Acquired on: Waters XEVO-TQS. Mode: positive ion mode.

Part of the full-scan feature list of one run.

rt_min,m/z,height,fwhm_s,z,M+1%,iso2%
9.06,605.269,6.4e7,51,-,-,-
9.06,605.398,6.0e7,52,-,-,-
9.06,605.526,5.9e7,53,-,-,-
9.06,605.782,3.3e7,47,-,-,-
9.06,609.111,2.9e7,63,-,-,-
9.06,609.367,2.8e7,51,-,-,-
9.06,605.846,2.8e7,45,-,-,-
9.06,606.102,2.2e7,46,-,-,-
9.06,606.038,2.0e7,48,-,-,-
9.06,609.815,1.7e7,44,-,-,-
9.06,606.166,1.6e7,50,-,-,-
9.06,606.358,1.5e7,51,-,-,-
9.06,606.422,1.4e7,53,-,-,-
9.06,606.550,1.3e7,50,-,-,-
9.06,610.391,1.0e7,64,-,-,-
9.06,645.540,8.4e6,44,-,-,-
9.06,387.070,7.9e6,19,-,-,-
9.07,604.565,1.3e8,59,-,-,-
9.07,604.757,9.7e7,54,-,-,-
9.07,605.590,5.5e7,48,-,-,-
9.07,605.654,4.7e7,50,-,-,-
9.07,605.718,3.8e7,46,-,-,-
9.07,609.175,2.8e7,58,-,-,-
9.07,608.983,2.6e7,53,-,-,-
9.07,606.614,1.2e7,51,-,-,-
9.07,606.806,8.7e6,52,-,-,-
9.09,608.855,1.8e7,52,-,-,-
9.09,608.791,1.5e7,48,-,-,-
9.12,610.327,1.2e7,50,-,-,-
9.14,345.259,8.0e6,74,-,-,-
9.16,610.263,1.1e7,55,-,-,-
9.16,120.941,8.7e6,60,-,-,-
9.16,121.005,8.6e6,101,-,-,-
9.17,604.629,1.2e8,55,-,-,-
9.17,604.949,7.3e7,52,-,-,-
9.17,605.334,6.6e7,51,-,-,-
9.17,605.462,5.9e7,55,-,-,-
9.17,645.283,1.0e7,20,-,-,-
9.17,645.412,8.7e6,52,-,-,-
9.17,610.647,8.2e6,49,-,-,-
9.17,121.262,8.0e6,68,-,-,-
9.19,604.181,1.3e8,62,-,-,-
9.19,604.053,1.3e8,56,-,-,-
9.19,609.431,2.6e7,52,-,-,-
9.19,609.047,2.5e7,47,-,-,-
9.19,609.495,2.5e7,62,-,-,-
9.19,603.733,1.9e7,44,-,-,-
9.19,609.943,1.4e7,47,-,-,-
9.19,609.879,1.3e7,48,-,-,-
9.19,606.742,9.3e6,45,-,-,-
9.19,610.583,9.3e6,63,-,-,-
9.19,121.134,8.4e6,90,-,-,-
9.19,345.387,8.2e6,77,-,-,-
9.21,610.007,1.3e7,63,-,-,-
9.21,610.455,1.0e7,54,-,-,-
9.24,610.519,9.6e6,56,-,-,-
9.26,111.079,1.3e7,10,-,-,-
9.32,251.323,8.6e6,25,-,-,-
9.36,170.957,8.3e6,21,-,-,-
9.44,171.277,8.3e6,21,-,-,-
